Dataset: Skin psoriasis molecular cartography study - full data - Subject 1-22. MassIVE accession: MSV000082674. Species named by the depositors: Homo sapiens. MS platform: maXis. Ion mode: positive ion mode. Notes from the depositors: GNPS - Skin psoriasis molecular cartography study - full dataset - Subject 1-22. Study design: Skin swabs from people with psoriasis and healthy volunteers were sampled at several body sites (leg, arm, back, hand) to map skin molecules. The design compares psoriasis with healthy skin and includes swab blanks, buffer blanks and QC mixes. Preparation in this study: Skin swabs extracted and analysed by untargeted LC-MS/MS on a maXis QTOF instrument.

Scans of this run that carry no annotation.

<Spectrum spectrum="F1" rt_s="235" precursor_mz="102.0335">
<MZ>79.019 88.024</MZ>
<height>100.00 52.25</height>
</Spectrum>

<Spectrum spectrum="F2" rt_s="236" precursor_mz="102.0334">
<MZ>79.018 79.075 88.021 91.028 97.027</MZ>
<height>100.00 27.49 76.27 76.27 87.50</height>
</Spectrum>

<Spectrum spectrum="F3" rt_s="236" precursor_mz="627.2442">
<MZ>123.083 163.081 164.988 181.049 192.079 193.118 205.118 209.086 210.122 213.129 263.096 263.125 277.078 295.226 324.105 355.019 357.149 363.167 367.133 370.137 375.106 530.136 536.122 569.282 591.730 603.744 625.238 625.305</MZ>
<height>57.67 55.86 59.47 78.37 61.28 46.85 58.54 100.00 55.86 48.66 75.68 50.44 71.19 65.77 59.47 49.56 55.86 54.05 47.75 47.75 54.05 67.58 45.04 53.17 54.93 57.67 77.49 63.96</height>
</Spectrum>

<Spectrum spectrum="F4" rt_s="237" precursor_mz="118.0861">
<MZ>98.799 118.086</MZ>
<height>20.28 100.00</height>
</Spectrum>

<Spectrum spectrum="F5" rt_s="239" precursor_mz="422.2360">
<MZ>95.049 112.086 113.054 150.069 157.088 171.103 179.081 200.095 207.058 213.109 227.131 231.049 235.073 245.137 267.151 274.041 306.137 326.112 345.125 349.236 385.224 385.277 386.224 387.204 388.212 403.250 410.707 420.253</MZ>
<height>35.21 32.96 33.52 36.87 31.27 33.52 33.52 31.84 40.77 84.91 58.64 32.96 33.52 54.74 33.52 34.08 31.84 33.52 35.21 32.96 36.87 32.40 53.08 100.00 34.08 40.77 44.70 53.08</height>
</Spectrum>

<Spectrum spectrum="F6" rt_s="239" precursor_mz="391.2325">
<MZ>97.099 107.081 113.062 126.101 127.107 151.111 157.085 173.064 175.094 175.118 209.114 213.110 217.146 228.091 231.123 245.136 265.137 275.198 293.168 336.070 337.194 356.293 358.687 373.223 374.190 375.221 375.258 389.194</MZ>
<height>40.55 52.44 44.07 54.54 36.35 39.87 41.26 39.87 44.75 39.16 39.87 36.35 95.80 37.06 86.72 100.00 38.45 38.45 36.35 42.65 46.14 44.07 44.75 60.84 50.34 39.16 39.87 46.14</height>
</Spectrum>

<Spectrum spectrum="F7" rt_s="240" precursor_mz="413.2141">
<MZ>101.058 117.073 126.103 127.105 135.077 138.072 141.099 176.114 183.131 184.093 218.162 227.126 231.131 241.088 245.121 253.084 274.097 355.247 375.206 377.238 378.250 383.204 395.200 397.222 402.162 411.217 411.279 413.218</MZ>
<height>17.22 13.37 16.71 13.37 16.71 14.65 18.51 13.37 14.65 13.11 17.74 12.08 20.83 14.65 15.43 12.08 12.85 12.08 13.11 14.65 13.62 13.11 14.14 15.16 15.94 17.99 12.85 100.00</height>
</Spectrum>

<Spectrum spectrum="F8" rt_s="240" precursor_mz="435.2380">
<MZ>75.887 102.064 109.088 127.080 143.111 149.097 149.131 159.120 161.059 162.138 167.104 171.119 173.096 205.127 227.126 233.074 258.153 273.193 275.148 295.149 325.201 363.216 399.222 416.199 417.243 420.217 433.215 433.269</MZ>
<height>52.21 64.58 48.68 54.88 49.55 46.89 63.73 46.02 45.12 44.25 61.94 90.25 48.68 52.21 50.45 43.36 52.21 70.80 67.26 67.26 48.68 50.45 50.45 45.12 89.35 54.88 71.69 100.00</height>
</Spectrum>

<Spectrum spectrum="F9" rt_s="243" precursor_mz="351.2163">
<MZ>91.044 99.044 127.074 140.079 159.082 166.063 179.073 181.071 181.130 208.069 209.112 209.149 213.115 215.073 233.106 236.047 248.178 250.139 267.152 273.151 277.217 305.272 306.093 307.126 313.123 315.202 333.189 349.204</MZ>
<height>43.67 62.05 56.33 52.89 100.00 59.79 73.54 57.48 81.63 57.48 45.98 48.27 62.05 65.51 56.33 62.05 58.64 71.29 71.29 65.51 51.73 65.51 66.67 47.14 43.67 63.20 70.13 71.29</height>
</Spectrum>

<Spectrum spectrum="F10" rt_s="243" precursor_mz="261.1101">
<MZ>101.058 107.083 117.088 125.089 149.102 161.127 183.115 184.974 197.159 200.090 201.168 209.149 210.156 210.909 213.042 232.090 235.113 241.144 243.164 261.112</MZ>
<height>24.38 18.02 14.84 21.91 26.86 9.89 14.14 13.07 26.51 28.61 21.91 23.67 22.62 24.73 13.07 21.91 21.56 23.33 14.49 100.00</height>
</Spectrum>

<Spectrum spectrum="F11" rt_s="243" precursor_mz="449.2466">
<MZ>93.069 110.058 121.038 131.979 140.117 171.102 175.071 195.104 207.110 227.133 251.111 253.157 259.132 284.168 290.157 309.171 313.204 321.170 351.261 358.127 383.064 412.280 415.252 429.238 431.240 437.166 439.797 447.207</MZ>
<height>40.31 40.31 43.41 48.07 40.31 37.99 41.09 37.99 41.09 100.00 38.77 39.53 37.99 52.73 43.41 45.73 44.97 40.31 55.03 41.09 40.31 39.53 40.31 48.07 55.03 41.09 54.25 43.41</height>
</Spectrum>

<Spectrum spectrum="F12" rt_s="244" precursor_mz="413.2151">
<MZ>107.046 108.091 125.092 141.090 144.114 170.093 173.132 180.107 181.082 183.102 196.169 205.046 208.075 233.081 263.160 275.198 304.200 307.091 335.189 341.177 344.217 353.193 375.256 379.249 398.229 411.208 411.258 413.217</MZ>
<height>35.40 40.26 27.88 30.08 25.66 30.54 30.54 26.10 24.34 26.54 22.57 24.34 23.01 23.45 23.45 24.78 27.00 26.54 30.54 23.45 29.64 28.32 21.68 38.50 22.57 22.57 22.57 100.00</height>
</Spectrum>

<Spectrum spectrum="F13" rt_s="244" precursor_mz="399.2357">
<MZ>107.085 116.983 121.099 133.068 139.111 141.095 145.109 161.097 163.152 165.093 165.129 171.062 173.132 182.052 183.097 201.168 205.086 233.227 243.223 267.158 333.176 345.191 363.182 365.195 367.258 381.156 397.179 399.237</MZ>
<height>33.03 17.83 16.37 13.75 15.21 15.78 21.64 20.76 16.96 20.76 20.47 19.01 16.37 15.21 14.04 15.78 14.92 18.71 19.01 15.50 19.30 17.25 16.08 16.66 18.13 21.35 14.62 100.00</height>
</Spectrum>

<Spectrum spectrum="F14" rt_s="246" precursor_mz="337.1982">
<MZ>111.080 117.071 121.063 137.093 141.095 173.156 175.095 183.137 183.191 186.078 192.109 202.100 203.062 220.081 222.079 231.736 231.775 233.042 242.124 279.160 306.092 319.146 319.184 321.170 321.341 332.947 335.124 337.198</MZ>
<height>14.17 16.24 17.27 14.95 8.50 12.63 11.08 13.66 14.43 12.63 14.95 14.95 15.21 16.24 19.85 5.93 8.50 11.60 14.43 12.63 11.60 14.17 11.34 8.76 7.48 10.31 14.95 100.00</height>
</Spectrum>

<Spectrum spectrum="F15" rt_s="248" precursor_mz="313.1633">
<MZ>127.076 131.083 133.112 145.102 149.060 149.131 157.058 161.133 167.107 187.176 190.229 193.155 195.096 201.092 203.127 210.185 211.077 212.195 227.096 245.137 256.171 259.244 261.110 273.121 284.158 286.121 295.213 313.165</MZ>
<height>31.67 27.64 33.15 31.67 26.12 24.12 23.62 33.67 29.15 24.12 32.67 24.62 22.61 34.67 30.15 28.64 27.12 40.70 30.66 31.67 27.12 44.73 32.67 27.64 26.64 24.62 26.12 100.00</height>
</Spectrum>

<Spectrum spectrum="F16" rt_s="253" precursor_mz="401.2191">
<MZ>97.106 102.090 107.091 109.100 133.100 135.082 136.084 139.039 157.001 171.135 171.905 191.099 213.108 213.170 263.067 266.184 277.144 285.244 292.070 319.249 330.121 331.183 358.202 364.225 369.216 383.219 385.265 401.217</MZ>
<height>48.88 37.77 57.76 64.45 39.26 40.75 39.26 37.04 41.48 37.77 38.53 45.19 38.53 55.57 47.41 46.66 45.19 42.21 35.55 36.30 37.04 35.55 48.88 38.53 43.70 43.70 38.53 100.00</height>
</Spectrum>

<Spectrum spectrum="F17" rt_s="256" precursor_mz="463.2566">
<MZ>103.918 107.085 115.039 125.093 155.101 165.085 171.101 196.066 217.135 224.155 227.130 229.147 241.126 245.144 255.103 284.100 285.170 307.119 373.196 385.261 399.244 409.226 425.281 427.225 445.241 445.330 461.247 463.256</MZ>
<height>87.81 52.31 61.66 93.44 48.59 61.66 100.00 57.94 49.53 51.38 100.00 49.53 56.06 76.62 54.19 53.25 56.06 49.53 48.59 52.31 93.44 51.38 51.38 59.78 86.88 51.38 53.25 74.75</height>
</Spectrum>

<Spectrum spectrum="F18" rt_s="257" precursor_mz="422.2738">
<MZ>125.095 143.071 157.099 161.117 171.099 189.113 191.115 209.114 217.143 222.091 227.128 228.134 235.092 245.136 253.084 261.107 282.267 285.174 294.221 313.099 369.221 375.215 383.803 387.237 388.242 390.303 405.253 419.260</MZ>
<height>38.79 11.38 11.19 12.13 17.91 38.99 10.26 11.19 18.47 11.00 29.66 11.76 14.37 42.92 13.24 10.63 11.19 14.18 10.63 10.63 31.71 17.91 13.43 100.00 23.69 10.82 17.35 10.26</height>
</Spectrum>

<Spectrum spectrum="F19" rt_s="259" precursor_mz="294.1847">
<MZ>80.947 91.053 95.049 95.086 97.103 107.087 115.058 127.992 137.090 137.137 157.100 171.960 189.114 191.086 192.092 193.154 203.087 205.163 219.053 233.134 233.175 234.133 245.065 249.049 249.080 277.177 277.212 294.182</MZ>
<height>35.01 26.12 32.23 44.43 37.77 22.78 39.99 34.45 29.44 29.44 41.67 25.00 25.00 32.23 32.23 27.78 17.77 27.22 37.23 61.67 38.89 20.00 22.78 32.79 31.67 20.00 64.45 100.00</height>
</Spectrum>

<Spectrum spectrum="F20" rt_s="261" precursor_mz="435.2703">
<MZ>113.064 115.037 143.092 147.103 164.907 167.140 168.106 191.145 197.142 202.109 205.129 226.078 242.145 247.083 263.080 269.141 279.140 283.109 289.149 291.164 291.187 317.224 323.208 332.204 383.239 415.228 416.204 435.276</MZ>
<height>40.01 36.37 47.89 34.56 34.56 29.71 33.95 47.89 41.83 33.95 38.18 33.35 29.71 31.52 30.91 38.79 31.52 31.52 31.52 32.13 32.13 31.52 35.15 35.76 55.77 31.52 37.57 100.00</height>
</Spectrum>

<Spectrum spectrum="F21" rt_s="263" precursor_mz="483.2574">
<MZ>106.974 107.083 111.086 117.095 130.160 138.060 147.046 169.940 178.146 189.057 199.151 210.090 235.168 245.150 265.089 267.155 275.208 315.110 325.156 348.190 358.119 418.251 463.205 463.239 466.278 467.264 481.243 483.253</MZ>
<height>52.73 44.87 56.69 67.72 51.17 50.39 42.53 65.33 52.73 46.46 43.31 51.17 48.02 45.68 48.02 53.56 40.94 45.68 42.53 78.76 44.87 52.73 44.87 45.68 48.02 44.87 74.02 100.00</height>
</Spectrum>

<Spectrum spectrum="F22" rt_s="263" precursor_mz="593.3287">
<MZ>109.100 131.085 141.045 164.048 173.900 189.125 191.104 191.143 203.064 251.099 261.120 275.191 295.108 299.173 335.088 340.121 367.258 375.218 377.200 379.830 393.203 447.249 477.254 521.344 533.322 576.319 591.305 591.337</MZ>
<height>33.74 33.74 38.75 35.62 40.62 31.25 30.00 38.13 38.13 33.13 29.37 31.25 35.62 29.37 35.01 29.37 39.99 30.62 30.62 30.00 30.62 43.12 30.62 35.62 30.00 36.87 100.00 40.62</height>
</Spectrum>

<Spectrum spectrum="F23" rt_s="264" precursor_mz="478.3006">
<MZ>123.043 123.074 137.056 141.095 142.093 149.097 155.076 181.082 181.133 215.067 215.183 223.046 245.125 273.174 276.182 295.177 331.122 331.184 339.172 406.244 421.180 426.196 429.292 442.256 443.265 446.938 456.308 478.304</MZ>
<height>72.12 60.57 72.12 51.93 54.80 50.95 50.95 69.21 67.30 52.89 56.71 50.95 59.62 51.93 74.99 55.75 52.89 52.89 74.03 56.71 59.62 59.62 52.89 58.66 100.00 51.93 62.48 93.27</height>
</Spectrum>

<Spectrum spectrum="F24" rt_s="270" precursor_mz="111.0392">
<MZ>87.004 88.024 96.011 97.025 99.010 100.034</MZ>
<height>56.74 34.74 46.09 46.80 100.00 38.31</height>
</Spectrum>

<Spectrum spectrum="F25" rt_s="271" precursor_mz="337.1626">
<MZ>89.063 95.088 102.122 117.095 124.038 135.087 141.975 155.088 169.086 175.142 179.023 180.134 209.086 220.760 225.102 229.143 235.135 243.133 293.206 295.266 319.143 319.189 319.221 320.166 321.159 331.227 335.186 337.160</MZ>
<height>57.74 38.21 39.03 42.30 34.96 70.74 47.16 50.43 52.84 37.41 33.35 53.66 35.78 44.71 41.48 100.00 37.41 36.60 39.84 41.48 47.16 45.53 60.97 34.96 34.14 52.84 37.41 48.79</height>
</Spectrum>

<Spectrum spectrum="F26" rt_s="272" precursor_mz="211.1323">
<MZ>79.061 105.032 107.050 120.080 121.104 123.118 133.084 137.100 143.997 149.060 149.092 150.064 193.111 211.132</MZ>
<height>45.97 91.94 45.97 45.17 41.94 25.00 53.22 45.17 45.97 100.00 32.25 58.89 24.19 45.97</height>
</Spectrum>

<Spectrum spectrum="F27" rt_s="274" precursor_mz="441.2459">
<MZ>95.084 99.046 109.063 111.082 112.079 123.079 125.058 127.076 127.110 143.069 153.067 154.119 189.122 191.110 195.104 209.120 239.126 245.143 249.143 258.189 278.273 315.199 365.124 409.254 425.179 439.230 439.283 441.251</MZ>
<height>46.97 42.43 40.92 85.60 49.24 40.16 45.46 37.89 49.24 38.65 45.46 40.16 50.00 42.43 38.65 49.24 73.49 43.95 40.92 43.19 38.65 46.97 42.43 46.22 40.16 71.19 38.65 100.00</height>
</Spectrum>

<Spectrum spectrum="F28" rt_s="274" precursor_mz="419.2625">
<MZ>95.090 119.054 135.077 163.147 167.066 189.106 193.122 203.124 206.187 210.996 213.112 214.114 216.129 217.139 219.085 227.136 243.183 245.140 289.095 297.223 321.152 336.187 363.171 367.171 390.193 399.230 401.249 410.232</MZ>
<height>33.13 46.24 38.13 40.62 33.13 31.25 38.75 33.74 31.88 38.13 63.13 33.13 33.13 33.74 45.00 50.63 42.50 88.13 41.87 38.75 36.87 31.88 45.63 35.62 33.74 31.88 100.00 43.12</height>
</Spectrum>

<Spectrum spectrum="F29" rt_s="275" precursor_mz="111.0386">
<MZ>87.002 88.026 89.021 90.020 91.026 93.069 97.027 99.014 101.012 102.988</MZ>
<height>100.00 94.38 48.24 65.04 83.20 38.45 53.12 37.06 44.07 13.28</height>
</Spectrum>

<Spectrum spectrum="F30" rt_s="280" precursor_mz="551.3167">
<MZ>104.111 125.098 128.109 143.112 149.087 161.093 165.091 178.085 179.111 192.106 225.108 227.129 229.954 285.036 288.166 293.145 298.166 377.938 379.109 432.259 499.260 504.193 531.510 536.329 540.518 549.304 549.374 551.313</MZ>
<height>41.70 61.82 36.69 30.15 26.12 25.63 26.64 26.64 29.15 26.12 36.18 44.73 29.64 28.15 26.12 32.67 38.70 28.15 35.67 26.64 30.15 27.64 29.64 24.62 26.12 100.00 47.73 60.79</height>
</Spectrum>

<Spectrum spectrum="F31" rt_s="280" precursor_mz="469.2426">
<MZ>87.043 121.100 123.019 133.068 153.070 153.100 160.979 171.109 179.105 185.093 202.997 203.141 209.118 219.106 224.967 247.013 248.015 251.001 261.114 282.147 342.144 367.221 417.073 421.274 450.336 467.248 467.297 469.241</MZ>
<height>39.89 30.30 30.76 27.88 35.11 36.55 28.37 35.11 29.81 34.13 25.95 28.86 27.88 25.95 26.93 47.12 28.86 26.93 28.37 31.74 28.86 26.93 25.95 29.32 33.18 31.25 50.00 100.00</height>
</Spectrum>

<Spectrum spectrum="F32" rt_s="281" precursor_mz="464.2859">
<MZ>105.071 111.151 121.100 129.060 133.064 145.100 149.056 177.094 193.124 209.089 217.148 227.060 228.002 245.140 249.110 294.191 297.131 311.206 337.089 339.139 340.132 342.185 375.180 426.155 427.259 429.185 429.264 431.152</MZ>
<height>35.55 51.12 45.19 40.75 100.00 40.75 39.26 39.99 37.04 35.55 48.14 39.99 45.92 39.99 56.30 37.77 39.26 55.57 49.63 48.88 43.70 44.43 37.04 46.66 47.41 37.04 37.04 51.12</height>
</Spectrum>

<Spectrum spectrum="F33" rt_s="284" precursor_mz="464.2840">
<MZ>97.103 122.953 139.117 147.089 149.022 149.057 150.064 150.101 170.885 190.113 211.189 227.127 237.108 245.132 245.165 246.146 249.043 254.126 257.116 287.047 292.767 301.098 306.169 343.233 419.239 429.248 447.274 448.166</MZ>
<height>25.95 27.66 25.95 21.70 49.78 49.78 30.22 22.97 28.93 27.66 20.00 39.16 20.42 44.26 26.39 19.58 31.05 27.66 23.40 20.00 21.28 22.13 22.56 22.13 20.42 100.00 20.00 25.10</height>
</Spectrum>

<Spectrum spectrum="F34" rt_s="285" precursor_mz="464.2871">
<MZ>83.046 114.096 144.107 145.097 149.061 149.131 153.092 163.089 189.114 193.085 207.107 223.126 225.078 227.125 237.074 245.143 292.226 300.153 331.176 331.227 341.137 390.209 420.201 427.268 429.245 430.314 446.337 455.209</MZ>
<height>40.16 50.39 48.02 37.79 44.87 50.39 40.94 44.09 42.53 100.00 38.57 40.16 40.94 39.38 47.24 41.72 44.09 39.38 44.09 52.73 42.53 43.31 37.79 37.01 69.29 43.31 44.09 51.95</height>
</Spectrum>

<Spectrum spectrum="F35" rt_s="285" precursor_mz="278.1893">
<MZ>87.041 127.112 149.024 155.083 173.096 178.019 181.053 185.085 191.085 193.160 197.081 204.094 205.101 219.112 225.195 226.052 231.049 231.146 235.086 235.147 237.154 243.093 244.729 246.096 261.149 278.193</MZ>
<height>39.82 50.00 52.78 37.04 36.11 47.22 29.64 45.36 82.42 37.04 62.06 37.96 74.07 45.36 39.82 44.43 58.35 50.93 46.29 50.93 40.75 26.86 37.96 26.86 26.86 100.00</height>
</Spectrum>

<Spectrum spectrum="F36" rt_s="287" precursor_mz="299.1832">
<MZ>123.081 123.116 127.072 141.069 151.109 154.090 177.094 195.099 199.065 202.122 210.156 221.114 222.135 237.200 243.890 257.246 263.076 264.210 270.208 275.261 280.234 282.057 283.267 285.130 299.181</MZ>
<height>9.23 2.05 7.86 10.42 7.86 9.91 2.39 5.13 5.98 9.23 6.84 9.23 5.81 10.60 7.35 16.41 6.49 4.61 5.64 5.81 10.60 9.23 7.35 8.20 100.00</height>
</Spectrum>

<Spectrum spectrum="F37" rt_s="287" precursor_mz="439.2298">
<MZ>109.061 171.062 183.121 191.033 195.099 199.107 231.134 233.115 235.129 241.089 245.152 257.139 263.073 267.126 271.058 275.020 297.130 364.175 371.086 401.262 403.240 419.284 423.197 423.234 437.208 437.249 437.285 439.233</MZ>
<height>13.93 13.65 12.26 12.82 17.55 15.88 15.32 11.15 11.15 15.88 12.82 13.65 15.04 13.93 12.82 10.31 9.75 12.54 11.15 18.38 10.86 11.15 10.03 18.95 11.70 12.54 18.66 100.00</height>
</Spectrum>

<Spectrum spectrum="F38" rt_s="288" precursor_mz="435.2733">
<MZ>129.094 142.074 152.137 171.099 181.050 181.082 184.104 189.112 199.118 203.103 227.129 231.101 233.078 235.098 242.118 245.137 259.151 261.139 344.291 378.080 394.877 399.170 399.242 400.253 401.266 433.260 433.294 435.273</MZ>
<height>45.46 45.46 48.19 47.27 49.10 48.19 62.74 88.18 50.93 57.28 100.00 49.10 47.27 45.46 50.00 44.56 55.47 56.35 53.61 49.10 45.46 97.27 64.55 60.01 46.36 45.46 99.07 94.53</height>
</Spectrum>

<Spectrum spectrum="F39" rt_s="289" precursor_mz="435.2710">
<MZ>95.082 133.105 137.093 161.130 167.102 173.119 189.112 196.103 197.131 227.128 229.144 245.138 252.199 261.145 265.151 267.126 268.013 269.190 283.150 289.907 291.137 299.186 338.799 381.261 399.239 433.221 433.266 435.271</MZ>
<height>25.66 23.01 23.45 23.45 22.12 27.44 23.45 22.57 32.74 71.24 24.78 30.08 22.57 22.57 26.10 25.66 31.86 27.44 24.78 25.22 26.54 31.42 25.66 25.66 78.32 29.20 28.76 100.00</height>
</Spectrum>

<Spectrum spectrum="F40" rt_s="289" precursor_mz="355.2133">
<MZ>97.101 107.093 109.107 121.104 129.997 151.109 154.070 159.115 167.107 167.138 171.102 215.122 237.080 240.231 253.198 262.039 263.080 273.177 275.076 275.126 293.186 295.185 301.150 311.156 331.151 337.238 339.208 353.201</MZ>
<height>35.84 32.62 25.66 62.01 38.50 26.73 28.88 29.42 100.00 34.23 24.06 28.34 22.46 27.81 25.12 23.00 33.15 29.96 24.06 32.62 27.81 23.00 22.46 33.15 24.60 26.20 28.34 27.27</height>
</Spectrum>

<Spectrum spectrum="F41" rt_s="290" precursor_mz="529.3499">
<MZ>123.116 125.080 125.096 127.109 131.087 140.149 143.113 169.122 180.104 183.137 185.087 187.110 187.129 199.090 205.121 209.172 234.154 249.193 252.089 301.191 349.237 354.184 481.262 493.317 511.344 526.750 527.334 529.349</MZ>
<height>10.21 11.32 10.58 17.81 10.58 12.43 12.24 10.76 9.65 10.94 12.24 16.32 9.65 10.39 9.65 9.65 11.13 9.83 13.73 10.94 10.94 11.87 11.69 11.51 10.21 11.13 29.49 100.00</height>
</Spectrum>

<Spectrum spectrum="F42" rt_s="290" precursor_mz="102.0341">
<MZ>79.517 81.523 88.025 90.856 97.529 98.034 99.534</MZ>
<height>45.36 45.36 32.91 7.45 40.41 13.67 100.00</height>
</Spectrum>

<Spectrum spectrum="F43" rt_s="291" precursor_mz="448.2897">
<MZ>83.052 113.028 124.082 133.102 134.070 135.082 172.070 173.020 175.116 184.073 186.089 189.109 196.091 211.114 245.142 253.135 254.145 255.157 273.167 277.068 285.103 327.133 373.160 414.276 415.240 429.180 430.211 448.285</MZ>
<height>51.37 53.22 52.29 56.88 55.03 100.00 56.88 50.44 52.29 51.37 62.40 54.15 52.29 49.54 70.65 54.15 54.15 59.62 65.14 55.96 60.55 47.71 48.63 58.69 66.06 53.22 54.15 61.47</height>
</Spectrum>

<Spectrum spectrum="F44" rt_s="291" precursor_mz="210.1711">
<MZ>82.067 84.078 92.061 100.054 100.100 101.104 105.038 109.069 125.058 125.096 133.102 138.129 149.060 153.092 165.137 167.943 171.090 172.983 177.060 181.093 186.934 189.087 193.008 193.096 195.115 199.845 202.097 210.168</MZ>
<height>17.18 20.54 18.18 19.19 100.00 20.87 18.86 12.79 15.49 28.96 17.85 45.46 53.22 15.15 10.77 12.79 16.83 13.13 15.15 12.12 13.13 7.75 13.46 11.45 17.50 11.79 24.58 15.15</height>
</Spectrum>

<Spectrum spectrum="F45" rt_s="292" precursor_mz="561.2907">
<MZ>125.098 127.110 153.086 153.127 163.074 165.131 167.107 187.116 207.104 227.128 231.143 233.133 245.131 268.160 295.190 297.103 322.193 345.217 362.092 373.172 375.202 385.265 403.248 509.304 529.317 543.255 558.269 559.315</MZ>
<height>68.43 72.36 78.95 65.76 68.43 71.05 76.28 77.64 81.57 82.88 65.76 85.50 77.64 65.76 77.64 86.86 77.64 86.86 81.57 74.97 73.66 100.00 73.66 77.64 76.28 67.12 74.97 68.43</height>
</Spectrum>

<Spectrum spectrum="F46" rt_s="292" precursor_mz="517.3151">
<MZ>99.052 118.104 131.078 157.083 169.123 181.122 183.102 191.146 213.057 229.077 249.096 255.115 292.189 309.238 323.197 354.274 407.137 421.743 425.281 446.362 451.176 451.298 462.238 479.205 481.291 487.268 514.296 515.270</MZ>
<height>64.39 66.68 72.43 71.28 77.02 63.24 82.77 79.32 63.24 75.87 85.06 75.87 64.39 78.17 93.11 64.39 70.13 80.47 75.87 77.02 72.43 66.68 65.53 95.40 89.66 68.98 74.73 100.00</height>
</Spectrum>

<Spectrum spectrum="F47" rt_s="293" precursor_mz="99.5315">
<MZ>88.023 91.025 97.025</MZ>
<height>67.53 67.53 100.00</height>
</Spectrum>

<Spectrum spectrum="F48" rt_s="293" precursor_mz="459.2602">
<MZ>95.084 111.084 127.074 127.112 143.114 177.129 191.110 218.104 227.128 228.128 235.165 239.139 245.140 245.174 248.178 253.145 255.077 261.117 261.184 263.080 271.158 405.186 408.687 417.235 427.313 434.179 441.247 456.733</MZ>
<height>31.25 32.40 36.35 44.31 32.96 34.67 44.90 34.67 100.00 37.50 35.79 34.67 59.67 34.67 40.33 40.92 33.52 36.94 38.06 35.79 55.66 34.67 40.92 34.08 34.08 40.33 64.21 34.08</height>
</Spectrum>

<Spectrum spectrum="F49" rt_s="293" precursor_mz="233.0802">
<MZ>105.075 160.062 187.135 197.112 206.053 222.112 233.081</MZ>
<height>24.57 30.86 34.28 34.28 8.00 9.14 100.00</height>
</Spectrum>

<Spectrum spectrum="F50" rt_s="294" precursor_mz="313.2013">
<MZ>107.087 109.111 111.044 121.104 127.078 135.078 135.119 137.093 149.062 167.104 171.104 183.097 191.173 193.132 217.127 218.104 252.108 261.149 261.190 273.160 274.131 279.200 280.204 290.133 291.181 295.164 295.221 311.215</MZ>
<height>41.09 31.79 41.87 40.31 55.81 47.29 42.63 40.31 47.29 34.11 35.67 48.07 47.29 41.09 37.99 50.39 62.01 58.15 35.67 38.77 54.25 100.00 51.17 36.43 62.01 39.53 33.33 37.99</height>
</Spectrum>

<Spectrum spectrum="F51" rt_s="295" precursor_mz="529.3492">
<MZ>105.071 133.108 151.111 162.103 165.129 178.104 187.157 189.117 229.156 233.155 245.144 257.216 293.196 299.142 317.178 331.133 361.185 411.247 421.339 427.318 431.268 444.244 493.352 503.208 510.251 512.859 527.289 529.348</MZ>
<height>34.03 36.18 33.52 28.20 32.45 35.64 28.74 29.79 31.37 27.66 32.45 35.11 29.25 31.91 38.82 31.37 41.48 32.98 34.57 30.32 29.25 32.98 28.74 28.74 29.25 29.79 58.50 100.00</height>
</Spectrum>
